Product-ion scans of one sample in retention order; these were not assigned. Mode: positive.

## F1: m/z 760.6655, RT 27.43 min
large | 184.073 226.951
medium | 90.977 158.964 216.922 384.327
small | 299.061 352.897 401.353 760.671

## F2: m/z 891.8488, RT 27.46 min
large | 308.294
medium | 307.311 310.310 325.321
small | 309.327 327.337 589.567 591.578

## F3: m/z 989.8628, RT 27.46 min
large | 705.589 989.860
medium | 689.594
small | 96.858 573.586 733.931 779.402 906.909 969.526

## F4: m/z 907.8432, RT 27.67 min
large | 308.295
medium | 307.311 325.321 589.567
small | 226.951

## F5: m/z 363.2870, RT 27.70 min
large | 90.977 363.286
medium | 158.964
small | 226.951 321.240

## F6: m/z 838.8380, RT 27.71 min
large | 226.951
medium | 90.977 158.964 362.926
small | 294.938 430.915

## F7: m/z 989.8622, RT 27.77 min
large | 989.860
medium | 689.595 705.590
small | 92.105 707.601 710.283 986.241

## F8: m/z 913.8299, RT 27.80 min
large | 629.558 913.831
medium | 613.563
small | 89.890 90.977 226.951 275.729 629.664 679.270 783.610

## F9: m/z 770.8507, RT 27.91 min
large | 226.951
medium | 90.977 158.964
small | 294.937 362.925

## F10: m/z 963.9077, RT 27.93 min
large | 381.383 645.629
medium | 100.113 364.357
small | 117.138 662.540 663.541

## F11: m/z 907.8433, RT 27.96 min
large | 308.295
medium | 307.311 325.321 589.567
small | 226.952

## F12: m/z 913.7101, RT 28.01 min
large | 613.564 629.559
medium | 783.611
small | 487.376 515.372 531.367 613.657 669.508 799.615 867.709

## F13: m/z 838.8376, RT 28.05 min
large | 226.951
medium | 90.977 158.964 362.925
small | 294.938 430.914

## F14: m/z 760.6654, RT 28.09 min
large | 184.073 226.951
medium | 90.977 158.964 216.924 352.897 384.326 401.353
small | 80.948 299.062

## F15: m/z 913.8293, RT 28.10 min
large | 913.830
medium | 613.565 629.558 783.610
small | 487.377 515.367 531.369 597.487 669.504 799.606

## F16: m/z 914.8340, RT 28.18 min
large | 914.835
medium | 614.566 629.557 630.565
small | 199.868 613.566 670.509 784.622 800.605 854.705

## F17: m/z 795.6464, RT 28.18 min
large | 795.648
medium | 184.073
small | 85.025 90.977 95.086 125.848 202.783 226.951 513.396 541.418

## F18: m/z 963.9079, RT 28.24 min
large | 381.384 645.630
medium | 100.113 364.357
small | 117.139 662.538 663.542

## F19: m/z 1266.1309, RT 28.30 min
large | 384.326 401.353
medium | 665.594
small | 105.070 144.946 337.291 1051.979

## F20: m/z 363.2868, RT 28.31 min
large | 90.977
medium | 158.964 363.287
small | 226.951 321.238

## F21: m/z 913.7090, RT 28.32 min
large | 613.565 629.560
medium | 783.612
small | 90.977 92.111 226.952 283.286 487.375 597.484 617.814

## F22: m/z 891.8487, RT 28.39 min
large | 308.294
medium | 307.310 310.310 325.321
small | 309.327 327.337 589.569 591.578

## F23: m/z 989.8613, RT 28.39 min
large | 989.861
medium | 689.594 705.589
small | 92.104 233.847 649.496 788.626 868.362

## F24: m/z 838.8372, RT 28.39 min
large | 226.951
medium | 90.977 158.964 362.926
small | 294.938 430.914

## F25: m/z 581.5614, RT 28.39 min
large | 282.279 308.295
medium | 281.295 299.306 307.310 325.321
small | 92.104 563.552

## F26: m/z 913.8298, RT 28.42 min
large | 629.559 913.830
medium | 613.564 783.613
small | 461.286 487.376 515.373 597.485 669.508 739.584

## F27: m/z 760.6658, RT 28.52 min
large | 184.073 216.923 226.952
medium | 90.977 158.964 384.325 401.351
small | 299.062 352.898 665.595

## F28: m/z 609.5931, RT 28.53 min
large | 308.294 310.310
medium | 307.310 309.326 325.321 327.337
small | 200.953 591.582

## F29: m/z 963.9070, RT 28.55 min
large | 381.384 645.628
medium | 100.113 364.357
small | 83.086 117.139 662.541 663.537

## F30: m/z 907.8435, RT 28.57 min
large | 308.295
medium | 307.311 325.321 589.567
small | 226.951 571.552

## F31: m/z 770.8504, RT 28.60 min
large | 226.951
medium | 90.977 158.964
small | 92.111 294.939 362.927

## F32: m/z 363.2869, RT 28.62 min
large | 90.977
medium | 158.964 363.287
small | 226.951 321.240

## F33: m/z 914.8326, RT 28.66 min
large | 914.833
medium | 614.565 629.562 630.562
small | 175.008 212.998 365.338 600.870 613.563 784.632

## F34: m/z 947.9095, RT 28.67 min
large | 381.384
medium | 100.113 364.356 383.399 645.630 647.647
small | 90.977 117.138 427.179 547.171

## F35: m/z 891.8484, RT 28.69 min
large | 308.295
medium | 307.311 310.310 325.321
small | 309.326 327.337 589.566 591.578

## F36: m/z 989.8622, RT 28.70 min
large | 989.860
medium | 689.595 705.590
small | 81.040 219.273 408.305 595.761 716.455 771.408 776.272

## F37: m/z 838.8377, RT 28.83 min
large | 226.951
medium | 90.977 158.964 362.925
small | 294.940 430.915

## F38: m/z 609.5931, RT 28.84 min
large | 308.294 310.310
medium | 307.310 309.326 325.321 327.337
small | 200.952 591.580

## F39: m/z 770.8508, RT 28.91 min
large | 226.951
medium | 90.977 158.964
small | 294.938 362.926 430.915

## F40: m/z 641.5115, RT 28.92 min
large | 105.070 308.294 358.310 386.341 641.509
medium | 306.278 307.309 323.305 324.290 325.321

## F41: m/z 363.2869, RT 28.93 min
large | 90.977
medium | 158.964 363.287
small | 226.951 321.241

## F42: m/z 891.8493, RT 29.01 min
large | 308.294
medium | 307.311 310.310 325.321 327.338
small | 309.327 589.570 591.581

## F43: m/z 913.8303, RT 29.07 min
large | 629.559 913.829
medium | 613.564
small | 92.105 152.195 166.072 226.952 277.940 298.233 601.470

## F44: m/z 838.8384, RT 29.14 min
large | 226.951
medium | 90.977 158.964 362.926
small | 294.938 430.911

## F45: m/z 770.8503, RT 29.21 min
large | 226.951
medium | 90.977 158.964
small | 362.926 543.442

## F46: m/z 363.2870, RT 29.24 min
large | 90.977
medium | 158.964 363.287
small | 226.951 321.241

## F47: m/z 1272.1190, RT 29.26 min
large | 689.594 1272.115
small | 226.951 270.298 412.135 672.717 957.430 971.852

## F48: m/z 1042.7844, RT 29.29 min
large | 226.951
medium | 134.981 158.965 362.926 430.912 649.511
small | 90.977 416.253 444.284 621.482

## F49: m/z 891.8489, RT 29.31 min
large | 308.295
medium | 307.310 310.310 325.321
small | 309.327 327.338 589.564 591.582

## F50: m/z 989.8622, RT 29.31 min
large | 705.590 989.862
medium | 689.595
small | 95.059 508.844 698.583

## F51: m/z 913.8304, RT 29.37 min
large | 629.558 913.830
medium | 613.565
small | 226.951 581.548 639.761

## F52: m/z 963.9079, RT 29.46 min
large | 381.383 645.629
medium | 100.113 364.357
small | 117.139 662.538 663.541

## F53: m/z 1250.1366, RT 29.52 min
large | 386.342
medium | 92.111 105.070 384.326 401.352 403.368
small | 131.085 355.301 667.615 897.068

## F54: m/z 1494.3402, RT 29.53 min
large | 629.559 630.567
medium | 912.816
small | 110.079 611.552 911.814 1125.214 1195.085 1316.450

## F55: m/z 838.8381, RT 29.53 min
large | 226.951
medium | 158.964 362.926
small | 90.977 294.939 430.914

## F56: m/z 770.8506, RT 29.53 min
large | 226.951
medium | 90.977 158.964
small | 294.939 362.926 430.915

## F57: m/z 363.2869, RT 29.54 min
large | 90.977
medium | 158.964 363.287
small | 226.952 321.240

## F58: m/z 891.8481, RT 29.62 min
large | 308.294
medium | 307.310 310.311 325.321
small | 226.952 309.324 327.337 589.565 590.145 591.584

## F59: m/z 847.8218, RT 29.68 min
large | 308.295 310.310
medium | 281.295 282.279 307.310 309.325 325.321 327.337
small | 299.305 591.588

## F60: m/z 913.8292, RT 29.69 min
large | 913.833
medium | 613.564 629.558
small | 92.112 94.010 220.921 226.952 309.729 590.475 613.657

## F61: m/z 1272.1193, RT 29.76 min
large | 687.580 688.581 972.855
medium | 988.842
small | 93.037 97.998 405.315 663.532

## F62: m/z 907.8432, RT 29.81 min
large | 308.294
medium | 307.311 325.321 589.566
small | 226.951

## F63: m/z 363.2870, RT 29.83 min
large | 90.977
medium | 158.964 363.287
small | 226.951 321.239

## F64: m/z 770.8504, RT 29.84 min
large | 226.951
medium | 90.977 158.964
small | 294.939 362.927

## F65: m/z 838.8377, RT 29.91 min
large | 226.952
medium | 90.977 158.964 362.926
small | 294.939 430.912

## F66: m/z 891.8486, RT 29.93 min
large | 308.294
medium | 307.311 310.311 325.321
small | 309.326 327.337 589.568 591.582 785.483

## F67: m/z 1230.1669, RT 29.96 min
large | 381.384 645.628
medium | 100.113 364.356
small | 92.104 117.139 229.139 244.807 438.732

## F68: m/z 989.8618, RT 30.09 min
large | 989.862
medium | 689.594 705.591
small | 75.011 79.024 90.978 140.916 157.157 191.235 317.905

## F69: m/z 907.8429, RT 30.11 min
large | 308.295
medium | 307.311 325.321 589.567
small | 226.951

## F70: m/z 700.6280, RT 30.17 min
large | 143.016
medium | 89.006 115.022
small | 105.070 161.027 384.326 385.329

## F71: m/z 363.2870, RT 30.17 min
large | 90.977
medium | 158.964 363.287
small | 226.951 321.240

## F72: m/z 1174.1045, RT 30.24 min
large | 308.295
medium | 307.311 325.321 589.567
small | 308.259 310.310

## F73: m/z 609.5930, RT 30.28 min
large | 308.294 310.310
medium | 307.310 309.326 325.321 327.337
small | 200.953 591.583

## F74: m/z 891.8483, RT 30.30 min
large | 88.076 308.295
medium | 307.310 310.310 325.321
small | 92.105 309.327 327.337 589.561 591.580

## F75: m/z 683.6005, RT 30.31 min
large | 143.016
medium | 89.006 115.021 384.325
small | 105.070 161.027 382.386 383.390 401.352 647.636

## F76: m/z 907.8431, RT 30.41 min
large | 308.294
medium | 307.310 325.321 589.566
small | 226.951

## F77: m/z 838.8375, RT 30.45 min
large | 226.951
medium | 158.964 362.925
small | 90.977 294.938 430.914

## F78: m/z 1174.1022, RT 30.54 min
large | 308.295
medium | 307.310 325.321 589.568
small | 226.951 310.311 400.966 789.216

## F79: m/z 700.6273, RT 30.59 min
large | 143.016
medium | 89.006 115.022
small | 105.070 161.027 384.325 385.331

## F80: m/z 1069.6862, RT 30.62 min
large | 90.977 158.964
medium | 226.951
small | 865.725

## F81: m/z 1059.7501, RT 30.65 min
large | 217.018 865.725
medium | 80.949 575.503 597.485
small | 81.071 90.977 135.117 216.923 226.951

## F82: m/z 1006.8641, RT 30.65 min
large | 706.592 1006.859
medium | 705.589
small | 92.105 200.952 307.725 319.296 361.198 410.823 636.312

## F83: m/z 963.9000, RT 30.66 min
large | 381.384 645.628
medium | 100.113 364.357
small | 83.086 117.139 662.541 663.545

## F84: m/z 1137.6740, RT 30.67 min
large | 90.977 158.964 226.951
medium | 865.728
small | 575.499 597.487

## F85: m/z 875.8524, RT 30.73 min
large | 308.295 310.310
medium | 307.311 309.326 325.321 327.337 591.581
small | 116.968 195.036 381.385

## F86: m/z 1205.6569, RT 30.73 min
large | 90.977 158.964 226.951
small | 462.430 648.528 746.979 828.219 865.721 1055.662 1091.346

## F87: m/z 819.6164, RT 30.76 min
large | 116.968 195.036
medium | 308.295
small | 118.123 134.979 152.989 307.310 325.320 589.565

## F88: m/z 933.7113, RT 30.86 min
large | 865.725
medium | 597.484
small | 81.070 88.076 90.092 95.086 97.102 121.101 135.117 575.502

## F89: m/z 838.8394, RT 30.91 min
large | 226.951
medium | 90.977 158.964 362.926
small | 294.938 430.913

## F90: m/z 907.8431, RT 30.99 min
large | 308.295
medium | 307.311 325.321 589.566
small | 226.951

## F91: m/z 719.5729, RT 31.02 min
large | 351.229
medium | 90.977 158.964 226.952
small | 105.070 109.101 175.148 243.940 464.238 610.129

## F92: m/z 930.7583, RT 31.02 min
large | 88.076 630.561
medium | 629.559
small | 647.498 648.505

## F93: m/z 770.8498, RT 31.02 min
large | 226.951
medium | 90.977 158.964
small | 294.939 362.924 430.912

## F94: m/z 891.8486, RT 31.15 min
large | 308.294
medium | 307.311 310.311 325.321 327.335
small | 95.086 308.259 309.326 589.572 591.579

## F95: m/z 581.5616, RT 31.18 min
large | 282.279 308.295
medium | 281.295 299.305 307.310 325.321
small | 563.550

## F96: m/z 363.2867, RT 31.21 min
large | 90.977
medium | 158.964 363.287
small | 226.951

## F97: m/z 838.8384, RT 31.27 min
large | 226.951
medium | 90.977 158.964 362.926
small | 92.105 294.939 430.915

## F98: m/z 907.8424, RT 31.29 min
large | 308.294
medium | 307.310 325.321 589.566
small | 226.952

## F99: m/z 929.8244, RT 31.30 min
large | 629.559
medium | 647.502
small | 81.071 91.055 95.086 577.517 599.502 625.519 651.539 673.514

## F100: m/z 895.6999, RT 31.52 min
large | 195.036 827.709
medium | 116.968
small | 81.071 88.076 545.455 549.483 571.471 577.518 599.501

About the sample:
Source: Homo sapiens
Mass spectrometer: Exactive (Thermo Scientific)
Study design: Human hepatoma HepG2 cells were treated with palmitate to model lipotoxicity and selective insulin resistance. Lipid profiles of untreated and palmitate-treated cells were compared by LC-MS lipidomics.
Preparation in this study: Lipids extracted from cells, resuspended in chloroform/methanol 2:1; Ultimate 3000 UHPLC, Accucore C18 reverse phase column, Q Exactive Orbitrap, positive ESI, m/z 250-1800.
Extract: chloroform/methanol
Treatment: untreated control
Material: hepatoma cells
Strain: HepG2
Data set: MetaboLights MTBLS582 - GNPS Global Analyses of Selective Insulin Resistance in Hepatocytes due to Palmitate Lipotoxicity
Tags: Homo sapiens
Repository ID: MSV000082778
